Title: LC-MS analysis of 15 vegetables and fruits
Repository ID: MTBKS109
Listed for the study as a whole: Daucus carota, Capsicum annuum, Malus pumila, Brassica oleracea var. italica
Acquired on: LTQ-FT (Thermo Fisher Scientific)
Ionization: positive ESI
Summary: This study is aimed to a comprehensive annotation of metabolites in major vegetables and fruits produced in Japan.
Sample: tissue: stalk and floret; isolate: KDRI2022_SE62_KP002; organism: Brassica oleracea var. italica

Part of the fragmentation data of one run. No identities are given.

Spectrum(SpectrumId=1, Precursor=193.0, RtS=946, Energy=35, m_z=[146.9, 156.8, 165.0, 174.8, 175.9], abundance=[103, 21, 23, 1000, 25])

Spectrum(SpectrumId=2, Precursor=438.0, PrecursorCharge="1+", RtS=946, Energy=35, m_z=[394.0, 419.0, 419.9], abundance=[1000, 64, 53])

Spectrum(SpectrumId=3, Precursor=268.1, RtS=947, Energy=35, m_z=[135.9], abundance=[1000])

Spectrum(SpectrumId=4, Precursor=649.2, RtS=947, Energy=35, m_z=[216.2, 253.2, 279.1, 307.1, 309.1, 403.0, 423.0, 433.1, 438.4, 446.5, 456.7, 472.9, 474.6, 485.5, 499.6, 551.1, 604.0, 631.5], abundance=[468, 281, 342, 771, 655, 341, 327, 485, 354, 309, 973, 319, 300, 332, 867, 1000, 275, 783])

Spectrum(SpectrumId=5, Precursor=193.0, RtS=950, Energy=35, m_z=[147.0, 148.0, 157.0, 165.0, 174.8, 175.9], abundance=[110, 23, 21, 25, 1000, 22])

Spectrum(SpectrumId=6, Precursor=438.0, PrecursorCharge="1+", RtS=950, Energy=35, m_z=[393.9, 418.9, 419.9], abundance=[1000, 60, 64])

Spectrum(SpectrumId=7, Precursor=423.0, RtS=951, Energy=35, m_z=[230.9, 236.2, 299.1, 305.0, 307.1, 316.9, 333.0, 335.1, 343.1, 361.0, 363.0, 377.0, 379.0, 386.9, 391.2, 403.1, 404.4, 405.0], abundance=[38, 28, 25, 24, 45, 92, 42, 54, 28, 126, 37, 58, 45, 24, 28, 61, 78, 1000])

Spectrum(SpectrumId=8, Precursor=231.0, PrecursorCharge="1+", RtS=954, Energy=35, m_z=[113.7, 127.9, 129.8, 139.8, 143.0, 158.7, 166.9, 172.1, 182.9, 183.8, 184.9, 189.0, 190.0, 195.1, 202.2, 212.0, 213.1, 214.0], abundance=[112, 106, 155, 90, 117, 384, 122, 106, 140, 119, 457, 214, 170, 81, 89, 583, 670, 1000])

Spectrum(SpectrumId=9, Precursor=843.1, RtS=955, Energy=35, m_z=[650.8, 656.2, 744.8, 796.8], abundance=[158, 329, 1000, 186])

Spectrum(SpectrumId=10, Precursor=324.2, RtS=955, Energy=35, m_z=[212.1, 268.1], abundance=[34, 1000])

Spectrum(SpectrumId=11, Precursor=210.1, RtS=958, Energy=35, m_z=[174.9, 192.8], abundance=[55, 1000])

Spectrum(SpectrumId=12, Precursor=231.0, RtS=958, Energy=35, m_z=[116.1, 130.2, 141.9, 143.0, 147.0, 159.0, 168.1, 170.3, 171.2, 184.3, 184.9, 187.0, 194.1, 202.2, 203.1, 212.0, 213.1, 214.2], abundance=[96, 103, 280, 101, 98, 319, 100, 223, 161, 169, 684, 251, 203, 202, 312, 546, 1000, 979])

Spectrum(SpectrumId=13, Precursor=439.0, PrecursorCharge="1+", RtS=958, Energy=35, m_z=[305.0, 315.0, 333.0, 377.0, 393.9, 395.1, 402.9, 420.9], abundance=[37, 24, 83, 51, 63, 104, 99, 1000])

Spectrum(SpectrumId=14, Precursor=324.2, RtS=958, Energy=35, m_z=[212.0, 268.1], abundance=[33, 1000])

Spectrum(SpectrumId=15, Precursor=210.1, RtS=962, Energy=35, m_z=[174.9, 192.8], abundance=[55, 1000])

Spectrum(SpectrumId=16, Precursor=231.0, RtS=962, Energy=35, m_z=[130.0, 139.9, 141.9, 143.0, 158.9, 165.9, 168.9, 184.0, 185.0, 185.9, 186.9, 189.9, 195.0, 202.0, 203.0, 212.1, 213.0, 214.1], abundance=[167, 108, 198, 205, 297, 149, 153, 266, 872, 103, 184, 113, 154, 253, 394, 771, 928, 1000])

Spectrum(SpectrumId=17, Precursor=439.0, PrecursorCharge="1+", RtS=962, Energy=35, m_z=[305.0, 315.0, 333.0, 377.0, 394.0, 395.0, 402.9, 420.9], abundance=[32, 23, 75, 52, 66, 78, 108, 1000])

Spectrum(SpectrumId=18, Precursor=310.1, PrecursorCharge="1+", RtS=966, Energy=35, m_z=[117.9, 129.9, 147.7, 180.0, 181.0, 212.0, 226.1, 260.1, 263.9, 291.1, 292.2], abundance=[1000, 47, 55, 20, 29, 21, 24, 24, 24, 55, 156])

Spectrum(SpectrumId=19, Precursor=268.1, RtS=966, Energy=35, m_z=[135.9], abundance=[1000])

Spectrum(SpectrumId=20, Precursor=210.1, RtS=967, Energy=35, m_z=[174.9, 192.8], abundance=[65, 1000])

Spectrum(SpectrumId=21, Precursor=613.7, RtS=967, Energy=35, m_z=[230.9, 270.6, 340.9, 355.1, 356.3, 409.0, 410.0, 421.1, 422.0, 422.9, 484.1, 485.2, 496.2, 532.6, 538.2, 595.2, 596.3], abundance=[32, 20, 29, 1000, 89, 47, 31, 127, 40, 33, 982, 61, 77, 56, 68, 192, 83])

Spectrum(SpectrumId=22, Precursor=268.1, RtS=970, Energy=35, m_z=[135.9], abundance=[1000])

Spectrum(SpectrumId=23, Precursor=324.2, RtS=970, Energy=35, m_z=[207.1, 212.1, 268.1], abundance=[27, 34, 1000])

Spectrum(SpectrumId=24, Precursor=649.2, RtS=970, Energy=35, m_z=[212.1, 226.9, 324.5, 325.3, 365.1, 427.1, 455.2, 457.2, 458.8, 461.3, 478.2, 487.0, 507.1, 515.4, 629.0, 630.6, 631.3, 632.0], abundance=[331, 282, 243, 205, 254, 250, 223, 477, 187, 198, 313, 274, 201, 707, 589, 465, 1000, 797])

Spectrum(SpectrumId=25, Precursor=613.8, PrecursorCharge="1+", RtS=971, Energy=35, m_z=[355.1, 356.0, 369.0, 421.2, 421.9, 428.2, 433.1, 446.3, 465.9, 479.0, 481.4, 484.0, 485.3, 509.7, 534.3, 538.2, 569.9, 595.2], abundance=[866, 149, 44, 47, 50, 22, 36, 64, 93, 62, 21, 1000, 235, 24, 26, 39, 91, 407])

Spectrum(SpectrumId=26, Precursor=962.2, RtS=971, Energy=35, m_z=[612.1, 639.1, 798.1], abundance=[767, 538, 1000])

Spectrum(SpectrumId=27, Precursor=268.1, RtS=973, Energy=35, m_z=[135.9], abundance=[1000])

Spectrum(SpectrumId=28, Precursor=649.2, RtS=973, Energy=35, m_z=[284.6, 294.8, 307.0, 325.1, 326.8, 364.7, 366.2, 431.1, 457.0, 463.6, 469.1, 475.4, 512.3, 517.0, 551.0, 569.2, 613.3, 631.2], abundance=[185, 334, 154, 351, 486, 457, 261, 159, 287, 262, 567, 215, 648, 526, 422, 186, 187, 1000])

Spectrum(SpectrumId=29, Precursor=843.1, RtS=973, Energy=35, m_z=[332.2, 487.2, 519.1, 581.2, 650.7, 726.7, 730.5, 744.7], abundance=[310, 1000, 286, 407, 310, 418, 755, 408])

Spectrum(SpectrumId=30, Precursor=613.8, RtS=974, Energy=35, m_z=[209.0, 211.1, 251.1, 270.9, 336.9, 355.2, 356.1, 369.1, 409.3, 420.7, 422.0, 433.3, 466.3, 467.6, 484.2, 485.3, 595.0, 596.2], abundance=[27, 31, 25, 29, 41, 688, 99, 116, 26, 38, 22, 23, 21, 39, 1000, 73, 257, 55])

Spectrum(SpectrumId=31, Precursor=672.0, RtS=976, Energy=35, m_z=[307.1, 367.2, 387.3, 427.1, 466.7, 479.3, 480.0, 481.2, 482.2, 492.0, 519.3, 523.4, 537.8, 579.1, 584.4, 591.3, 596.3, 652.9], abundance=[154, 112, 363, 109, 88, 162, 502, 1000, 81, 75, 238, 105, 224, 92, 107, 80, 53, 53])

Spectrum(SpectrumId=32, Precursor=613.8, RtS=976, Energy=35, m_z=[307.1, 331.4, 355.0, 355.8, 388.1, 389.2, 421.1, 437.9, 466.0, 484.1, 485.1, 494.4, 542.1, 569.1, 595.2, 596.1], abundance=[40, 34, 688, 37, 20, 22, 27, 25, 40, 1000, 66, 26, 57, 22, 43, 26])

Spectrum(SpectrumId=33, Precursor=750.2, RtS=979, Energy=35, m_z=[254.0, 386.2, 398.3, 410.2, 457.9, 506.3, 543.1, 558.0, 615.9, 630.3, 635.9, 652.1, 659.9, 729.9, 731.8], abundance=[217, 529, 106, 345, 273, 118, 247, 1000, 337, 270, 108, 198, 875, 793, 182])

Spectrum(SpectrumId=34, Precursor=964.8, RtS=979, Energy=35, m_z=[866.0, 917.9, 947.9], abundance=[718, 1000, 975])

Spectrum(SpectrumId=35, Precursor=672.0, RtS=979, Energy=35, m_z=[307.2, 330.1, 438.2, 441.2, 461.8, 479.7, 481.3, 482.2, 490.6, 523.4, 538.2, 553.4, 573.2, 582.1, 591.1, 595.5, 628.4, 651.9], abundance=[175, 40, 38, 45, 50, 139, 1000, 146, 36, 79, 117, 118, 79, 43, 104, 154, 52, 80])

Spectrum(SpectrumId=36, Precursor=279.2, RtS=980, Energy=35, m_z=[117.9, 147.0, 149.0, 161.9, 165.1, 166.8, 195.0, 200.9, 204.8, 212.0, 215.0, 233.1, 237.2, 243.1, 251.1, 261.0, 262.1, 271.0], abundance=[157, 98, 68, 1000, 30, 55, 26, 30, 170, 53, 61, 71, 30, 88, 26, 432, 175, 26])

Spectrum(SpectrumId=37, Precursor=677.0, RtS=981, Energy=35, m_z=[321.0, 389.4, 391.6, 461.3, 485.2, 545.1, 578.9, 596.8, 658.5], abundance=[415, 217, 223, 282, 542, 460, 1000, 306, 302])

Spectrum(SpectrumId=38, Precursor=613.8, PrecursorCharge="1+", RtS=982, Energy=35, m_z=[257.0, 355.0, 356.0, 378.3, 439.1, 467.0, 479.0, 484.1, 485.0, 515.4, 569.2, 595.3, 596.2], abundance=[33, 691, 39, 21, 23, 29, 62, 1000, 73, 100, 53, 221, 35])

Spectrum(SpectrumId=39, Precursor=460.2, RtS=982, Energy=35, m_z=[228.9, 246.1, 288.1, 297.8, 317.3, 324.6, 328.1, 343.0, 345.1, 361.2, 362.0, 364.5, 380.0, 396.1, 412.0, 414.0, 416.3, 442.2], abundance=[91, 104, 79, 448, 141, 116, 560, 377, 1000, 249, 221, 158, 398, 122, 124, 118, 107, 514])

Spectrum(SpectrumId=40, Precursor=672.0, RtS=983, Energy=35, m_z=[307.3, 387.2, 430.2, 449.8, 460.4, 480.3, 481.1, 482.3, 484.1, 491.0, 492.1, 521.5, 523.2, 542.1, 609.1, 611.9, 639.3, 654.1], abundance=[153, 247, 108, 146, 160, 287, 1000, 140, 154, 143, 173, 129, 123, 170, 102, 151, 201, 243])

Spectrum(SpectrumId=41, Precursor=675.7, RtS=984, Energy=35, m_z=[349.3, 362.6, 408.2, 427.9, 443.1, 464.8, 482.1, 483.0, 484.0, 495.0, 511.1, 541.4, 544.3, 546.2, 575.9, 629.6, 657.0, 657.9], abundance=[183, 273, 176, 283, 381, 173, 558, 359, 372, 540, 443, 531, 226, 359, 206, 273, 1000, 240])

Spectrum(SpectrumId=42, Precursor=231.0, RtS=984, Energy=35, m_z=[129.9, 142.1, 143.1, 159.0, 168.0, 169.0, 183.3, 184.1, 185.0, 186.1, 189.9, 195.1, 199.0, 202.0, 203.0, 212.0, 213.1, 214.1], abundance=[111, 151, 197, 160, 102, 259, 78, 260, 776, 82, 98, 91, 68, 183, 117, 435, 684, 1000])

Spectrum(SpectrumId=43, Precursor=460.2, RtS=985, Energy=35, m_z=[132.9, 214.1, 240.9, 249.1, 279.7, 298.0, 317.2, 324.9, 338.1, 339.3, 345.1, 361.2, 361.9, 380.1, 395.2, 396.0, 416.3, 442.2], abundance=[63, 71, 55, 52, 54, 125, 103, 108, 76, 146, 1000, 363, 54, 528, 113, 115, 132, 842])

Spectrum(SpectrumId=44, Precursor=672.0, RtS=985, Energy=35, m_z=[307.0, 327.4, 427.3, 470.1, 479.2, 480.0, 481.2, 482.2, 483.9, 492.1, 494.1, 519.1, 521.1, 523.3, 525.8, 579.4, 626.0, 653.3], abundance=[502, 85, 79, 119, 130, 67, 1000, 264, 76, 139, 74, 180, 96, 135, 167, 113, 108, 127])

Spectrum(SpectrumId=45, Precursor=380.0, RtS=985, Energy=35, m_z=[251.1, 336.0, 361.5, 362.2], abundance=[28, 1000, 32, 27])

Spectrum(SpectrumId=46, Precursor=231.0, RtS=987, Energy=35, m_z=[69.9, 142.0, 143.0, 158.9, 167.9, 169.0, 170.0, 171.0, 173.0, 184.0, 185.0, 186.9, 202.0, 203.1, 212.0, 213.0, 214.0, 215.2], abundance=[87, 121, 195, 144, 171, 450, 93, 88, 113, 212, 706, 119, 156, 268, 528, 1000, 844, 90])

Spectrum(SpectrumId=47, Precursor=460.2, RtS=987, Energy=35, m_z=[271.2, 284.4, 289.0, 297.6, 298.2, 317.1, 328.1, 345.1, 354.9, 361.2, 370.1, 380.1, 386.6, 423.9, 425.3, 441.4, 442.4, 460.2], abundance=[126, 94, 85, 224, 134, 226, 247, 1000, 75, 366, 110, 149, 82, 108, 367, 116, 775, 81])

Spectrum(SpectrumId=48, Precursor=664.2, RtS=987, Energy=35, m_z=[210.9, 289.0, 307.1, 364.3, 364.9, 406.1, 436.8, 452.3, 456.4, 479.2, 502.1, 518.2, 524.1, 535.1, 542.2, 628.4, 643.8, 645.8], abundance=[214, 330, 644, 336, 770, 304, 254, 263, 273, 238, 194, 231, 259, 207, 574, 1000, 599, 532])

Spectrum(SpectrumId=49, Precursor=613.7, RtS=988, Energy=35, m_z=[202.0, 355.0, 355.9, 367.1, 368.8, 372.2, 421.7, 433.1, 448.1, 452.1, 479.5, 484.0, 485.1, 507.7, 515.0, 532.9, 534.9, 539.2], abundance=[39, 967, 164, 58, 44, 39, 173, 36, 49, 32, 111, 1000, 158, 42, 46, 46, 44, 44])

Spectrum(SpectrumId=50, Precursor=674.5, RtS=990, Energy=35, m_z=[305.0, 321.0, 373.4, 421.3, 429.8, 460.5, 482.1, 491.9, 493.8, 498.7, 508.6, 539.9, 545.5, 559.9, 569.5, 575.9, 630.0, 656.2], abundance=[174, 164, 126, 159, 327, 127, 1000, 159, 582, 503, 134, 299, 104, 159, 288, 455, 562, 172])

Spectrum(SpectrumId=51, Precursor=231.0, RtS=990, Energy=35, m_z=[129.8, 141.9, 143.0, 151.6, 158.9, 168.0, 168.9, 182.0, 184.0, 184.9, 187.0, 189.0, 200.9, 202.1, 203.0, 212.1, 213.1, 214.0], abundance=[162, 192, 136, 72, 170, 90, 200, 108, 139, 788, 101, 90, 99, 199, 165, 405, 744, 1000])

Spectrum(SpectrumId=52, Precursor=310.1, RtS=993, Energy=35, m_z=[118.0, 129.8, 147.9, 181.0, 193.1, 212.1, 220.0, 248.1, 264.1, 274.1, 291.5, 292.1, 301.2], abundance=[1000, 84, 192, 34, 26, 23, 30, 21, 43, 31, 55, 102, 25])

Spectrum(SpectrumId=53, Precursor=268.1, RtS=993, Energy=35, m_z=[135.9], abundance=[1000])

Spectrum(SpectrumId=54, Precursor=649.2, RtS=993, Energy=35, m_z=[214.2, 222.0, 304.9, 323.2, 325.0, 327.1, 342.5, 345.7, 365.1, 405.5, 428.2, 446.1, 458.8, 483.8, 494.9, 550.9, 613.1, 631.5], abundance=[1000, 303, 546, 614, 605, 269, 253, 536, 912, 580, 355, 547, 909, 235, 344, 882, 518, 309])

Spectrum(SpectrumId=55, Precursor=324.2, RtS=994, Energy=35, m_z=[207.0, 212.0, 268.2], abundance=[29, 30, 1000])

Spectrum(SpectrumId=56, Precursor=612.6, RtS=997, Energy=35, m_z=[175.0, 355.2, 357.9, 375.9, 409.3, 420.1, 421.1, 477.0, 484.0, 514.4, 531.9, 547.8, 551.2, 561.2, 567.7, 595.1, 596.0, 603.8], abundance=[245, 517, 117, 169, 150, 295, 177, 121, 1000, 406, 355, 263, 138, 115, 118, 454, 223, 252])

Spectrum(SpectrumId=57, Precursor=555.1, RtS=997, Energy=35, m_z=[195.7, 251.8, 275.9, 312.5, 358.0, 363.0, 363.9, 392.8, 421.1, 426.2, 437.6, 440.3, 459.1, 474.6, 475.3, 508.6, 510.8, 535.2], abundance=[118, 39, 34, 67, 1000, 87, 23, 103, 65, 30, 310, 27, 39, 483, 27, 31, 20, 33])

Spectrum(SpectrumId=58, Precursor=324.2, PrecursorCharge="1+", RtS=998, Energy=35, m_z=[117.9, 207.1, 212.1, 268.2, 305.9], abundance=[20, 40, 34, 1000, 21])

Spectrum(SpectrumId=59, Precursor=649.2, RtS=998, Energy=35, m_z=[196.2, 213.1, 254.8, 258.3, 260.2, 364.9, 403.9, 452.1, 487.2, 515.0, 516.2, 520.1, 527.6, 558.9, 576.2, 620.1, 631.3], abundance=[117, 312, 220, 115, 100, 114, 204, 241, 211, 579, 146, 171, 50, 86, 94, 115, 1000])

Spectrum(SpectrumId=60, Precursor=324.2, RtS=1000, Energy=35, m_z=[207.0, 212.0, 268.1], abundance=[39, 31, 1000])

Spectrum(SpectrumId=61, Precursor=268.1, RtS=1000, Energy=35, m_z=[135.9], abundance=[1000])

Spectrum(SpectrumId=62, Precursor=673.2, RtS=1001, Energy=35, m_z=[429.1, 462.7, 481.4, 492.9, 497.1, 503.3, 518.0, 543.4, 555.1, 575.1, 584.4, 655.2], abundance=[350, 254, 583, 406, 508, 199, 370, 1000, 288, 573, 399, 870])

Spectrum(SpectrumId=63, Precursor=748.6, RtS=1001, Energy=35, m_z=[365.0, 384.1, 501.7, 515.8, 551.2, 553.0, 601.1, 619.2], abundance=[681, 536, 529, 1000, 692, 453, 652, 388])

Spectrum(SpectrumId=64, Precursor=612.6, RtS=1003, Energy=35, m_z=[175.0, 231.2, 355.2, 408.8, 420.1, 437.1, 465.8, 476.3, 478.1, 478.8, 481.2, 484.3, 514.3, 531.8, 593.8, 594.4, 595.0, 596.5], abundance=[297, 98, 253, 77, 172, 63, 270, 55, 107, 125, 98, 1000, 128, 405, 165, 96, 115, 50])

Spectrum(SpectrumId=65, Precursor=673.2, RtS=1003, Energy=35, m_z=[320.1, 365.4, 443.4, 460.6, 479.9, 481.0, 493.1, 497.0, 511.3, 539.2, 550.9, 555.0, 574.9, 575.6, 576.5, 593.1, 609.3, 653.1], abundance=[364, 315, 453, 790, 254, 605, 395, 216, 168, 119, 190, 261, 1000, 168, 120, 267, 235, 608])

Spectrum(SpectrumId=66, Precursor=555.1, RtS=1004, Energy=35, m_z=[195.9, 212.2, 275.9, 312.8, 325.2, 340.3, 357.3, 358.0, 361.2, 362.7, 393.0, 421.1, 437.8, 474.6, 475.3, 491.2, 511.4, 536.3], abundance=[199, 43, 27, 69, 34, 24, 70, 1000, 25, 28, 60, 47, 320, 621, 26, 34, 51, 25])

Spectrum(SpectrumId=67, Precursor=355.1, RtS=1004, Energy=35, m_z=[118.0, 174.0, 237.9, 250.1, 267.0, 298.1, 313.3, 330.9, 337.3], abundance=[108, 191, 1000, 26, 24, 22, 51, 23, 22])

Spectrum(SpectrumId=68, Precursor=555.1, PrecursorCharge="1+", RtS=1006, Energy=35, m_z=[196.0, 275.9, 298.2, 312.8, 348.3, 357.3, 358.0, 363.1, 365.1, 392.7, 393.3, 426.3, 437.8, 474.0, 474.7, 475.5, 535.1, 536.8], abundance=[120, 51, 34, 58, 47, 84, 1000, 79, 34, 39, 56, 32, 287, 136, 593, 56, 51, 36])

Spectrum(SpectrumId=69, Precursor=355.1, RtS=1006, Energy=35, m_z=[117.9, 174.0, 238.0, 290.7, 313.3, 331.1, 337.1], abundance=[102, 198, 1000, 25, 44, 21, 40])

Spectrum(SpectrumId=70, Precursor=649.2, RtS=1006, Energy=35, m_z=[210.8, 268.8, 298.4, 306.1, 307.3, 325.0, 338.5, 358.2, 374.3, 467.2, 506.6, 516.6, 533.5, 545.2, 551.1, 586.9, 592.8, 631.0], abundance=[172, 249, 120, 200, 146, 364, 281, 137, 167, 282, 129, 331, 292, 187, 1000, 271, 248, 369])

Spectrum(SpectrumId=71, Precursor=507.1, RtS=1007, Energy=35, m_z=[189.3, 214.1, 259.3, 267.2, 282.9, 372.7, 377.2, 388.8, 390.0, 391.3, 399.4, 409.1, 420.9, 426.4, 457.0, 486.9, 489.1, 489.7], abundance=[235, 196, 170, 296, 189, 295, 464, 1000, 610, 191, 370, 437, 218, 362, 196, 454, 543, 396])

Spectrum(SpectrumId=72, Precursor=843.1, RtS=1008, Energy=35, m_z=[381.5, 487.1, 547.5, 642.6, 710.8, 745.3, 824.8], abundance=[1000, 457, 119, 406, 225, 159, 538])

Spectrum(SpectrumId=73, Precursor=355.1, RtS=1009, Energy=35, m_z=[117.9, 174.0, 238.0, 298.2, 313.2], abundance=[104, 147, 1000, 29, 34])

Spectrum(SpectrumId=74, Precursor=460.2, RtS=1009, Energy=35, m_z=[163.1, 245.1, 298.0, 324.9, 328.0, 343.0, 345.2, 361.2, 362.0, 370.4, 380.2, 398.1, 399.6, 411.9, 415.6, 437.0, 442.2, 443.0], abundance=[201, 115, 514, 419, 402, 207, 1000, 933, 103, 197, 380, 86, 136, 138, 126, 85, 335, 288])
